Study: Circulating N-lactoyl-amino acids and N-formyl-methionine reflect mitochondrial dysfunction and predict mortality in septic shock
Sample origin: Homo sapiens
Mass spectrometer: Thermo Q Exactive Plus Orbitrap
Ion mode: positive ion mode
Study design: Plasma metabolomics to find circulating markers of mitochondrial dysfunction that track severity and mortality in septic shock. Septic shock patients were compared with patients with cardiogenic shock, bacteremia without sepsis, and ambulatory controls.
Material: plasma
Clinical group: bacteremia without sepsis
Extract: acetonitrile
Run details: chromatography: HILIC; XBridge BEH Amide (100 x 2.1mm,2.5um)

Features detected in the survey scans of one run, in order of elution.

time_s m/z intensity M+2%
498 297.041 6.9e4 -
498 367.031 5.3e4 -
498 118.065 3.0e4 -
498 131.084 2.8e4 -
501 80.050 3.3e5 -
501 85.040 1.8e5 -
501 130.082 4.5e4 -
501 132.077 4.0e4 -
501 206.085 2.8e4 -
501 133.149 2.6e4 -
502 128.954 6.2e5 -
502 389.013 4.2e4 -
502 143.118 3.5e4 -
502 119.126 2.6e4 -
502 590.092 2.5e4 -
504 114.066 2.2e5 -
504 163.108 5.6e4 -
510 128.954 8.0e5 -
513 128.954 8.7e5 -
513 110.071 3.0e5 -
513 144.928 2.7e5 -
513 114.066 2.0e5 -
513 87.046 4.5e4 -
513 142.939 3.4e4 -
513 169.058 3.0e4 -
515 144.982 2.6e5 -
515 186.912 7.3e4 -
515 116.067 4.6e4 -
515 309.165 3.5e4 -
516 160.902 3.4e4 -
517 142.948 5.5e5 -
517 154.061 4.4e4 -
517 184.920 2.7e4 -
518 132.077 4.0e4 -
522 500.081 2.9e4 -
522 202.886 2.7e4 -
524 87.046 4.3e4 -
525 478.099 3.0e4 -
526 288.088 3.3e4 -
527 298.188 8.4e4 -
527 119.082 4.1e4 -
533 250.988 5.4e4 -
539 198.037 4.1e4 -
539 387.978 3.0e4 -
539 159.149 2.6e4 -
540 367.991 8.8e5 -
540 389.973 4.4e5 -
540 487.950 1.3e5 -
540 302.020 1.2e5 -
540 405.947 1.1e5 -
540 324.002 8.6e4 -
540 471.976 7.4e4 -
540 154.061 4.8e4 -
540 503.924 3.0e4 -
542 381.986 2.6e4 -
543 445.969 4.9e4 -
544 383.965 1.2e5 -
544 712.993 8.4e4 -
548 344.014 1.9e5 -
548 708.038 4.2e4 -
548 423.986 3.4e4 -
549 331.054 2.3e5 -
549 368.994 9.6e4 -
549 363.036 6.5e4 -
549 365.996 6.5e4 -
549 734.975 6.3e4 -
549 691.011 3.6e4 -
550 235.093 5.9e5 -
550 104.071 4.1e5 -
550 465.968 1.8e5 -
550 348.014 6.1e4 -
550 87.046 4.1e4 -
550 756.957 3.8e4 -
550 713.998 2.9e4 -
556 214.032 1.1e5 -
556 315.065 6.4e4 -
556 178.090 3.0e4 -
561 128.954 7.0e5 -
561 443.986 1.2e5 -
561 509.932 6.2e4 -
561 543.945 3.0e4 -
563 89.035 1.2e5 -
563 467.951 4.3e4 -
563 565.927 4.1e4 -
567 87.046 4.1e4 -
567 475.014 3.2e4 -
569 128.954 7.4e5 -
569 257.074 4.7e4 -
571 103.123 5.7e4 -
571 474.763 2.5e4 -
576 87.046 3.7e4 -
583 154.061 3.3e4 -
593 339.038 1.1e5 -
604 87.046 3.7e4 -
608 154.061 3.7e4 -
609 128.954 8.9e5 -
609 88.076 5.4e5 -
609 114.066 1.7e5 -
609 104.992 1.2e5 -
613 87.046 3.3e4 -
622 114.066 1.6e5 -
622 258.881 2.6e4 -
627 226.988 2.8e4 -
628 147.113 6.5e5 -
631 87.046 3.6e4 -
632 250.892 2.5e4 -
635 168.946 6.7e4 -
635 78.956 4.6e4 -
636 124.938 3.0e4 -
642 133.097 7.3e5 -
642 147.113 6.6e5 -
642 156.077 5.1e5 -
642 437.015 2.6e4 -
643 361.020 5.5e4 -
643 186.996 2.7e4 -
644 107.967 2.7e4 -
646 156.077 4.9e5 -
646 370.999 4.0e4 -
646 87.046 3.3e4 -
648 261.088 2.7e4 -
653 154.061 3.8e4 -
656 246.933 2.8e4 -
659 175.119 6.5e5 -
659 315.070 3.2e4 -
660 142.948 6.7e5 -
660 164.930 3.5e5 -
660 234.918 5.1e4 -
660 284.889 3.3e4 -
663 175.119 6.4e5 -
664 158.922 8.7e4 -
667 220.925 3.0e5 -
667 242.907 8.2e4 -
667 298.903 5.6e4 -
676 142.948 6.1e5 -
677 114.066 1.5e5 -
677 236.899 5.5e4 -
677 278.881 2.7e4 -
682 240.991 3.1e4 -
684 87.046 3.3e4 -
685 142.948 6.5e5 -
685 133.097 5.4e5 -
685 262.907 1.1e5 -
685 113.107 7.4e4 -
685 154.061 4.0e4 -
689 114.066 1.6e5 -
693 340.884 5.2e4 -
694 142.948 6.1e5 -
694 300.892 8.4e4 -
699 142.948 6.1e5 -
706 114.066 1.6e5 -
711 142.948 5.6e5 -
713 87.046 3.4e4 -
724 114.066 1.6e5 -
724 87.046 3.4e4 -
731 114.066 1.5e5 -
739 142.948 4.9e5 -
739 188.176 3.0e4 -
747 114.066 1.6e5 -
749 142.948 4.5e5 -
751 87.046 3.2e4 -
761 215.016 1.7e5 -
765 87.046 3.1e4 -
780 87.046 3.5e4 -
783 390.981 2.9e4 -
785 209.073 4.3e4 -
788 151.070 2.6e4 -
789 203.053 9.2e4 -
796 88.039 4.0e4 -
796 127.039 3.1e4 -
800 215.093 3.3e4 -
801 133.061 2.5e4 -
802 115.075 2.6e4 -
805 154.061 3.7e4 -
806 144.066 8.1e4 -
806 100.051 4.3e4 -
808 347.017 2.1e5 -
808 126.055 1.3e5 -
808 224.965 9.9e4 -
808 368.999 9.2e4 -
808 132.075 5.8e4 -
808 145.050 4.4e4 -
808 210.061 3.4e4 -
809 102.055 2.7e5 -
809 276.921 5.2e4 -
809 186.107 4.7e4 -
809 288.196 4.5e4 -
810 214.090 2.7e5 -
810 119.086 1.9e5 -
810 176.962 1.6e5 -
810 106.068 7.1e4 -
810 118.050 6.7e4 -
810 81.070 4.3e4 -
810 254.939 3.0e4 -
812 198.944 1.8e5 -
812 368.002 3.9e4 -
812 114.073 2.6e4 -
813 180.087 1.0e5 -
817 190.107 4.2e4 -
827 290.906 6.9e4 -
827 112.039 2.8e4 -
827 138.055 2.5e4 -
834 137.133 4.2e4 -
835 122.060 4.0e4 -
835 99.044 3.5e4 -
839 168.998 9.3e4 -
839 113.060 4.2e4 -
839 175.001 3.8e4 -
841 161.024 3.2e5 -
841 85.028 4.0e4 -
841 235.061 2.6e4 -
841 198.097 2.5e4 -
842 124.039 7.0e4 -
842 501.199 4.9e4 -
842 332.953 2.9e4 -
842 190.980 2.5e4 -
843 135.081 2.0e5 -
843 274.932 9.9e4 -
843 262.077 5.2e4 -
843 150.086 3.6e4 -
843 131.070 2.6e4 -
845 208.991 9.4e5 -
845 88.058 1.1e5 -
845 100.039 8.3e4 -
845 174.973 7.8e4 -
845 210.988 6.4e4 -
845 108.044 6.3e4 -
845 136.076 4.8e4 -
845 286.968 4.5e4 -
845 165.055 4.5e4 -
845 256.973 4.1e4 -
845 453.238 3.8e4 -
845 312.987 3.5e4 -
845 279.030 3.3e4 -
845 87.046 3.0e4 -
845 79.021 2.9e4 -
845 220.991 2.8e4 -
845 255.974 2.7e4 -
845 121.032 2.6e4 -
846 84.045 3.4e5 -
846 254.975 2.9e5 -
846 318.939 1.7e5 10
846 313.983 1.4e5 11
846 199.009 1.1e5 -
846 209.990 8.7e4 -
846 240.998 7.6e4 -
846 259.061 7.2e4 -
846 317.172 5.7e4 -
846 96.995 5.2e4 -
846 316.979 5.2e4 -
846 317.942 4.3e4 -
846 334.913 2.8e4 -
846 129.055 2.8e4 -
846 216.036 2.7e4 -
846 121.072 2.7e4 -
846 133.061 2.6e4 -
847 295.191 1.3e5 -
847 240.000 9.3e4 -
847 340.248 7.8e4 -
847 167.037 6.6e4 -
847 333.146 4.2e4 -
847 296.046 3.8e4 -
847 143.070 3.3e4 -
847 528.199 3.3e4 -
847 244.191 3.1e4 -
849 219.069 2.8e4 -
850 229.050 3.7e5 -
850 231.066 3.1e5 -
850 191.074 2.6e5 -
850 189.058 2.6e5 -
850 382.200 1.3e5 -
850 165.022 1.2e5 -
850 409.200 8.7e4 -
850 311.163 5.4e4 -
850 247.040 5.1e4 -
850 101.060 4.2e4 -
851 194.118 4.0e5 -
851 134.118 9.1e4 -
851 245.024 5.1e4 -
851 312.147 4.7e4 -
851 271.227 4.7e4 -
851 222.113 3.2e4 -
851 286.114 3.0e4 -
851 310.168 2.9e4 -
851 121.966 2.6e4 -
852 155.974 3.4e5 -
852 157.975 1.5e5 -
852 173.985 1.2e5 -
852 175.985 1.1e5 -
852 338.163 8.0e4 -
852 299.258 6.4e4 -
852 159.970 6.1e4 -
852 154.977 5.3e4 -
852 177.981 4.7e4 -
852 344.316 4.3e4 -
852 196.004 3.3e4 -
852 321.240 3.1e4 -
852 98.975 3.1e4 -
854 199.001 3.3e5 -
854 197.001 2.8e5 -
854 172.133 1.5e5 -
854 200.997 1.4e5 -
854 217.107 9.7e4 -
854 185.081 9.6e4 -
854 126.066 9.0e4 -
854 192.088 5.9e4 -
854 109.101 5.8e4 -
854 140.002 4.6e4 -
854 155.107 4.0e4 -
854 161.082 4.0e4 -
854 154.061 3.8e4 -
854 196.951 3.7e4 -
854 304.124 3.5e4 -
854 163.133 3.5e4 -
854 124.051 3.4e4 -
854 234.134 3.3e4 -
854 158.118 3.1e4 -
854 115.964 2.9e4 -
854 181.029 2.7e4 -
854 278.954 2.6e4 -
855 108.056 6.7e4 -
855 223.064 6.2e4 -
855 186.149 5.8e4 -
855 297.083 3.1e4 -
856 339.264 2.8e5 -
856 200.165 9.8e4 -
856 220.133 6.2e4 -
856 159.067 3.3e4 -
858 120.056 2.5e5 -
858 122.071 2.2e5 -
858 214.180 1.5e5 -
858 327.008 1.5e5 -
858 329.005 1.4e5 -
858 316.188 1.2e5 -
858 128.107 1.1e5 -
858 399.251 9.2e4 -
858 149.082 6.5e4 -
858 294.207 6.5e4 -
858 173.082 6.4e4 -
858 163.075 6.0e4 -
858 227.175 4.9e4 -
858 354.285 4.7e4 -
858 163.098 4.5e4 -
858 95.086 4.5e4 -
858 331.002 4.1e4 -
858 98.984 3.8e4 -
858 239.128 3.8e4 -
858 267.172 3.7e4 -
858 332.162 3.6e4 -
858 177.055 3.2e4 -
858 211.169 2.7e4 -
859 149.024 5.0e5 -
859 228.196 3.6e5 -
859 279.159 2.4e5 -
859 134.071 1.3e5 -
859 415.212 1.2e5 -
859 288.253 1.2e5 -
859 432.238 1.1e5 -
859 174.078 1.1e5 -
859 143.118 7.0e4 -
859 158.154 6.5e4 -
859 460.269 6.5e4 -
859 288.004 6.4e4 -
859 473.265 5.6e4 -
859 179.118 5.6e4 -
859 135.067 4.9e4 -
859 199.169 4.6e4 -
859 148.087 4.4e4 -
859 273.254 4.1e4 -
859 146.071 4.0e4 -
859 304.248 3.6e4 -
859 111.067 3.5e4 -
859 362.151 3.5e4 -
859 227.201 3.3e4 -
859 269.248 3.2e4 -
859 324.217 3.0e4 -
859 151.087 2.9e4 -
859 153.077 2.9e4 -
859 247.227 2.8e4 -
859 314.269 2.6e4 -
860 313.144 5.2e5 -
860 91.054 2.1e5 -
860 205.086 1.5e5 -
860 262.238 1.3e5 -
860 258.243 9.2e4 -
860 358.201 8.5e4 -
860 136.087 4.0e4 -
860 197.989 3.9e4 -
860 255.232 3.4e4 -
860 438.379 3.1e4 -
860 107.070 3.1e4 -
860 177.077 3.0e4 -
860 394.353 3.0e4 -
860 286.274 2.9e4 -
860 300.290 2.9e4 -
860 125.082 2.9e4 -
860 350.326 2.8e4 -
860 138.091 2.5e4 -
860 160.087 2.5e4 -
862 290.269 8.2e5 -
862 318.300 7.0e4 -
